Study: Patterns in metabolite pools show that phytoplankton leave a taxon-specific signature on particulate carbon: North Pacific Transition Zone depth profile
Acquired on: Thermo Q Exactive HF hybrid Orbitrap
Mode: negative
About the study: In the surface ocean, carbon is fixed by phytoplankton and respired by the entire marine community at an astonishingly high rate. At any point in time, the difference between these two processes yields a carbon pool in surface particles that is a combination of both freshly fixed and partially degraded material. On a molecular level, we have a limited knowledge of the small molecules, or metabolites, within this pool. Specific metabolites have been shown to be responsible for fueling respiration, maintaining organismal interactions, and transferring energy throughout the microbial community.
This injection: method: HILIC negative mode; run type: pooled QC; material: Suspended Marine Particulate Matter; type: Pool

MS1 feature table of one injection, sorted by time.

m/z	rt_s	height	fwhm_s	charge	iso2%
464.321	652	4.6e4	8	-	-
549.998	652	4.5e4	11	-	-
800.009	652	4.5e4	13	-	-
447.985	652	4.5e4	9	-	-
820.339	652	4.2e4	16	-	-
329.982	652	4.1e4	22	-	-
804.003	652	4.0e4	13	-	-
694.336	652	4.0e4	18	-	-
704.001	652	3.9e4	8	2	-
357.483	652	3.9e4	13	-	-
799.344	652	3.7e4	14	-	-
483.321	652	3.7e4	12	-	-
622.665	652	3.7e4	10	-	-
697.665	652	3.5e4	6	-	-
817.676	652	3.3e4	10	-	-
424.992	652	3.0e4	11	-	-
763.343	652	2.7e4	9	-	-
835.680	652	2.4e4	9	-	-
478.662	652	2.3e4	9	-	-
551.663	652	2.2e4	8	-	-
798.678	652	2.1e4	12	-	-
875.341	652	1.6e4	11	-	-
498.326	653	3.2e5	11	-	-
497.660	653	2.2e5	11	-	-
551.329	653	1.3e5	9	1	83
784.339	653	1.0e5	12	1	-
764.674	653	8.3e4	14	-	-
425.658	653	5.6e4	9	-	-
462.325	653	5.5e4	11	-	-
410.653	653	5.1e4	10	-	-
643.663	653	5.0e4	10	-	-
800.675	653	4.8e4	15	-	-
764.008	653	4.4e4	14	-	-
642.997	653	4.4e4	10	-	-
495.664	653	3.8e4	10	-	-
623.332	653	3.4e4	11	-	-
769.334	653	3.3e4	11	-	-
589.993	653	3.3e4	8	-	-
112.913	653	2.9e4	16	-	-
535.658	653	2.8e4	11	-	-
430.318	653	2.6e4	11	-	-
747.007	653	2.4e4	18	-	-
750.335	653	1.9e4	12	-	-
498.992	654	3.3e5	11	1	38
499.657	654	2.7e5	11	1	31
245.044	654	2.6e5	7	-	-
552.661	654	1.3e5	11	-	-
517.325	654	1.2e5	11	-	-
783.674	654	1.0e5	11	1	-
444.657	654	1.0e5	10	-	-
658.668	654	1.0e5	11	1	99
426.324	654	1.0e5	11	-	-
658.002	654	8.1e4	11	1	-
208.935	654	8.0e4	7	-	-
443.991	654	7.5e4	9	-	-
275.482	654	6.8e4	16	-	-
837.509	654	6.7e4	8	-	-
803.338	654	6.7e4	11	-	-
841.336	654	6.0e4	8	-	-
482.655	654	5.9e4	9	-	-
588.662	654	5.6e4	10	-	-
587.997	654	5.5e4	11	-	-
463.656	654	5.3e4	8	-	-
729.338	654	4.9e4	12	-	-
429.652	654	4.7e4	10	-	-
819.010	654	4.2e4	10	-	-
519.323	654	3.8e4	11	-	-
141.972	654	3.7e4	18	-	-
210.931	654	3.6e4	8	-	-
607.662	654	3.4e4	15	-	-
461.659	654	3.2e4	10	-	-
143.969	654	3.0e4	28	-	-
391.654	654	2.9e4	10	-	-
232.925	654	2.8e4	5	-	-
603.668	654	2.5e4	9	-	-
286.913	654	2.4e4	4	-	-
483.987	654	1.8e4	12	-	-
327.487	654	3.8e5	20	-	-
836.011	654	2.4e5	15	-	-
837.342	654	1.9e5	14	-	-
693.338	654	1.7e5	12	-	-
836.677	654	1.6e5	14	-	-
516.660	654	1.3e5	11	1	67
428.320	654	1.3e5	10	-	-
465.986	654	1.3e5	20	-	-
835.345	654	1.1e5	14	-	-
481.324	654	1.1e5	11	-	-
445.989	654	1.1e5	10	-	-
659.999	654	9.7e4	11	-	-
659.333	654	9.5e4	12	-	-
766.672	654	9.3e4	11	-	-
428.986	654	8.7e4	9	-	-
553.991	654	8.6e4	11	-	-
767.337	654	8.4e4	11	-	-
446.654	654	8.3e4	9	-	-
766.006	654	8.0e4	13	-	-
550.664	654	7.1e4	11	-	-
834.680	654	6.7e4	13	-	-
678.333	654	6.5e4	11	-	-
481.990	654	6.4e4	10	-	-
731.335	654	6.3e4	11	-	-
642.332	654	6.3e4	11	-	-
675.004	654	6.1e4	18	-	-
836.511	654	6.0e4	10	-	-
604.999	654	5.8e4	8	-	-
409.321	654	5.6e4	9	-	-
661.997	654	5.4e4	10	-	-
433.493	654	5.3e4	17	-	-
479.327	654	5.2e4	11	-	-
839.506	654	5.0e4	7	-	-
821.007	654	4.9e4	11	-	-
486.496	654	4.9e4	16	-	-
274.483	654	4.9e4	14	-	-
447.320	654	4.8e4	9	-	-
606.995	654	4.8e4	10	-	-
386.481	654	4.8e4	14	1	-
819.675	654	4.4e4	12	-	-
392.319	654	4.3e4	7	-	-
443.325	654	4.3e4	8	-	-
587.330	654	3.9e4	12	-	-
330.981	654	3.8e4	13	-	-
534.991	654	3.6e4	8	-	-
536.324	654	3.5e4	7	-	-
768.668	654	3.3e4	16	-	-
728.674	654	3.2e4	12	-	-
873.342	654	3.0e4	12	-	-
680.330	654	2.9e4	10	-	-
872.010	654	2.8e4	8	-	-
840.337	654	2.3e4	13	-	-
358.481	654	2.3e4	17	-	-
71.099	654	2.0e4	15	-	-
833.016	654	1.8e4	9	-	-
327.985	654	1.7e4	6	-	-
390.988	654	1.7e4	10	-	-
517.991	655	2.4e5	20	-	-
384.484	655	1.9e5	19	-	-
381.488	655	1.8e5	15	-	-
839.006	655	1.4e5	15	3	-
154.017	655	1.0e5	7	-	-
677.667	655	9.1e4	12	1	-
802.673	655	8.8e4	13	-	-
480.658	655	8.2e4	10	-	-
840.671	655	7.4e4	13	-	-
496.329	655	6.9e4	11	1	-
786.335	655	6.9e4	13	-	-
765.341	655	6.8e4	12	-	-
606.331	655	6.5e4	9	-	-
781.676	655	6.3e4	11	-	-
589.328	655	5.9e4	12	-	-
408.656	655	5.6e4	8	-	-
604.334	655	4.8e4	11	-	-
586.665	655	4.7e4	11	-	-
411.318	655	4.0e4	11	-	-
586.000	655	3.8e4	9	-	-
691.340	655	3.6e4	11	-	-
749.669	655	3.6e4	12	-	-
662.662	655	3.4e4	9	-	-
608.327	655	3.2e4	11	-	-
699.329	655	3.2e4	9	-	-
201.967	655	3.2e4	20	-	-
624.663	655	3.1e4	10	-	-
555.323	655	3.1e4	12	-	-
247.981	655	3.1e4	15	-	-
747.673	655	2.9e4	15	-	-
409.487	655	2.5e4	7	-	-
382.487	656	2.3e5	19	-	-
445.323	656	1.2e5	10	-	-
515.328	656	9.3e4	11	1	-
641.666	656	7.0e4	11	-	-
439.484	656	6.2e4	19	-	-
499.325	656	4.8e4	9	-	-
498.659	656	4.4e4	14	-	-
732.667	656	3.8e4	11	-	-
331.979	656	3.2e4	20	-	-
674.338	656	3.2e4	11	-	-
641.999	656	2.0e4	7	-	-
357.982	657	3.4e5	18	-	-
358.981	657	2.7e5	21	-	-
697.331	657	1.5e5	11	-	-
333.478	657	7.9e4	19	-	-
801.341	657	7.1e4	13	-	-
730.670	657	6.2e4	11	-	-
835.510	657	4.9e4	9	-	-
698.664	657	4.6e4	13	-	-
502.320	657	4.3e4	12	-	-
838.340	657	4.0e4	12	-	-
463.490	657	2.4e4	13	-	-
70.934	657	2.4e4	17	-	-
355.485	657	2.3e4	15	-	-
73.103	657	1.8e4	15	-	-
608.991	657	1.3e4	11	-	-
464.987	658	4.7e5	27	-	-
199.970	658	3.5e5	27	-	-
305.977	658	2.5e5	29	-	-
436.489	658	2.2e5	20	-	-
411.984	658	2.2e5	26	-	-
332.479	658	1.8e5	21	-	-
597.496	658	1.8e5	8	-	-
437.487	658	1.8e5	20	-	-
570.995	658	1.1e5	6	-	-
730.004	658	1.0e5	14	-	-
541.497	658	7.8e4	20	-	-
784.006	658	7.6e4	15	-	-
300.984	658	7.6e4	14	-	-
405.993	658	7.0e4	22	-	-
697.997	658	6.9e4	12	-	-
545.491	658	6.7e4	18	-	-
785.670	658	6.2e4	13	-	-
304.978	658	6.2e4	19	-	-
276.480	658	6.1e4	21	-	-
196.973	658	4.3e4	27	-	-
837.675	658	4.1e4	12	-	-
129.940	658	3.8e4	20	-	-
679.664	658	3.7e4	12	-	-
651.496	658	3.3e4	4	-	-
755.507	658	3.0e4	6	-	-
521.985	658	2.9e4	18	-	-
198.970	658	2.5e4	18	-	-
467.983	658	2.4e4	15	-	-
680.994	658	2.4e4	18	-	-
644.329	658	2.3e4	14	-	-
150.860	658	2.1e4	11	-	-
182.943	658	1.5e4	4	-	-
595.499	659	1.8e5	7	-	-
178.949	659	1.6e5	26	-	-
146.966	659	1.3e5	22	-	-
621.002	659	1.1e5	5	-	-
626.993	659	8.9e4	4	-	-
600.492	659	7.2e4	4	1	-
567.998	659	7.1e4	5	-	-
758.503	659	6.1e4	4	1	-
572.991	659	5.8e4	19	-	-
756.506	659	5.5e4	6	-	-
620.004	659	5.1e4	7	-	-
649.500	659	4.1e4	4	-	-
547.488	659	3.1e4	16	-	-
624.496	659	2.6e4	20	-	-
652.497	659	2.5e4	6	-	-
70.956	659	2.3e4	6	-	-
243.099	662	4.1e5	4	-	-
148.863	662	3.5e5	4	-	-
130.888	662	2.0e5	3	-	-
128.891	662	1.8e5	3	-	-
60.869	662	1.5e5	6	-	-
319.242	662	6.3e4	56	-	-
163.043	662	4.5e4	8	-	-
136.877	663	3.5e5	4	-	-
138.875	663	3.4e5	4	-	-
174.077	663	3.3e5	5	-	-
130.061	663	2.9e5	4	-	-
88.039	663	2.9e5	7	-	-
196.065	663	2.8e5	9	-	-
164.839	663	2.6e5	3	-	-
130.956	663	2.3e5	5	-	-
210.932	663	2.3e5	6	-	-
138.859	663	2.2e5	9	-	-
118.050	663	2.1e5	5	-	-
167.013	663	1.9e5	8	-	-
162.842	663	1.9e5	6	-	-
191.020	663	1.7e5	5	-	-
166.038	663	1.5e5	4	-	-
306.013	663	1.1e5	5	-	-
129.018	663	1.0e5	6	-	-
166.835	663	6.9e4	3	-	-
163.024	663	6.0e4	5	-	-
197.808	664	3.8e5	16	-	-
126.903	664	3.7e5	7	-	-
170.996	664	2.8e5	7	-	-
128.900	664	2.6e5	8	-	-
165.040	664	2.6e5	8	-	-
258.983	664	2.2e5	4	-	-
199.805	664	2.0e5	11	-	-
260.981	664	2.0e5	4	-	-
100.970	664	2.0e5	56	-	-
108.937	664	1.9e5	20	-	-
82.953	664	1.7e5	6	-	-
61.027	664	1.7e5	9	-	-
304.017	664	1.4e5	5	-	-
175.061	664	1.2e5	6	-	-
417.181	664	1.2e5	8	-	-
172.830	664	1.1e5	7	-	-
227.571	664	1.0e5	16	-	-
170.833	664	9.9e4	7	-	-
185.045	664	9.0e4	4	-	-
254.882	664	8.7e4	6	-	-
211.082	664	6.2e4	7	-	-
195.811	665	2.8e5	15	-	-
92.024	665	1.6e5	9	-	-
84.990	665	1.0e5	10	-	-
148.051	665	9.8e4	10	-	-
163.062	665	9.6e4	9	-	-
129.091	665	8.9e4	6	-	-
96.724	665	8.8e4	6	-	-
98.024	665	8.5e4	6	-	-
119.985	665	5.5e4	9	-	-
110.934	666	7.5e4	12	-	-
215.056	666	7.0e4	9	-	-
128.932	666	6.2e4	18	-	-
72.992	667	1.2e5	19	-	-
90.970	668	4.1e5	21	-	-
176.817	668	2.9e5	23	-	-
404.560	668	1.2e5	6	-	-
76.958	668	6.1e4	9	-	-
93.045	668	5.7e4	6	-	-
60.967	669	4.7e5	9	-	-
117.018	669	1.1e5	26	-	-
427.124	669	7.7e4	10	-	-
61.001	670	4.8e5	9	-	-
60.870	670	3.9e5	9	-	-
271.005	670	1.2e5	4	-	-
126.002	670	1.1e5	6	-	-
183.963	670	1.0e5	9	-	-
284.268	670	8.2e4	15	-	-
178.815	670	4.5e5	91	-	-
195.051	670	1.7e5	17	-	-
256.096	670	8.8e4	6	-	-
95.975	670	8.4e4	5	-	-
191.036	670	7.1e4	11	-	-
95.024	670	5.9e4	6	-	-
318.097	671	2.8e5	10	-	-
294.070	671	1.9e5	9	-	-
242.080	672	3.4e5	9	-	-
120.900	672	8.1e4	13	-	-
97.215	672	7.7e4	12	-	-
197.022	672	6.4e4	6	-	-
159.066	672	6.1e4	13	-	-
171.006	673	2.0e5	9	-	-
61.017	674	3.8e5	20	-	-
173.045	674	8.5e4	14	-	-
60.974	675	1.0e5	10	-	-
61.017	676	2.6e5	26	-	-
227.567	676	1.6e5	36	-	-
126.935	676	1.0e5	56	-	-
224.013	677	1.4e5	21	-	-
161.045	677	1.1e5	31	-	-
60.979	678	1.4e5	19	-	-
100.985	678	1.2e5	26	-	-
404.560	678	1.0e5	6	-	-
76.969	678	7.8e4	9	-	-
85.028	678	6.4e4	7	-	-
306.014	678	6.1e4	7	-	-
252.885	678	5.6e4	8	-	-
116.906	679	1.5e5	33	-	-
91.039	679	8.0e4	14	-	-
346.057	680	1.5e5	8	-	-
138.019	680	1.2e5	66	-	-
74.961	682	1.8e5	82	-	-
175.062	682	9.0e4	6	-	-
138.875	682	8.0e4	8	-	-
393.054	682	7.8e4	8	-	-
61.003	683	1.9e5	8	-	-
120.056	683	1.1e5	8	-	-
135.944	683	1.1e5	22	-	-
168.050	683	1.0e5	27	-	-
107.043	683	8.5e4	7	-	-
84.990	683	8.2e4	14	-	-
137.035	683	5.1e4	6	-	-
60.870	684	3.8e5	7	-	-
132.056	684	3.3e5	11	-	-
173.828	684	2.0e5	29	-	-
213.784	684	1.5e5	18	-	-
237.125	684	1.3e5	72	-	-
68.013	684	1.3e5	9	-	-
124.051	684	9.6e4	9	-	-
61.027	685	2.2e5	25	-	-
61.036	685	2.2e5	58	-	-
101.035	685	1.1e5	19	-	-
377.086	685	1.0e5	12	-	-
160.896	685	8.7e4	14	-	-
181.966	686	3.3e5	19	-	-
134.894	686	2.4e5	9	-	-
60.980	686	1.7e5	8	-	-
335.096	688	3.1e5	15	-	-
135.029	689	1.8e5	12	-	-
183.963	689	1.4e5	15	-	-
138.032	689	1.1e5	8	-	-
211.786	689	8.0e4	15	-	-
227.570	690	1.7e5	29	-	-
328.964	690	1.0e5	7	-	-
273.000	690	7.9e4	6	-	-
418.002	690	7.5e4	7	-	-
249.023	691	2.6e5	11	-	-
249.977	691	2.4e5	70	-	-
95.979	691	7.5e4	28	-	-
79.956	692	1.8e5	18	-	-
61.009	692	1.3e5	28	-	-
193.018	692	1.1e5	6	-	-
126.935	692	1.0e5	20	-	-
61.037	692	1.0e5	9	-	-
222.791	692	9.0e4	8	-	-
128.032	693	3.8e5	15	-	-
118.903	693	1.6e5	14	-	-
98.024	693	1.1e5	24	-	-
173.045	693	1.1e5	13	-	-
189.077	693	8.9e4	15	-	-
97.040	693	8.2e4	7	-	-
184.007	695	9.2e4	5	-	-
321.050	696	1.5e5	9	-	-
68.013	696	1.5e5	7	-	-
122.035	696	1.5e5	17	-	-
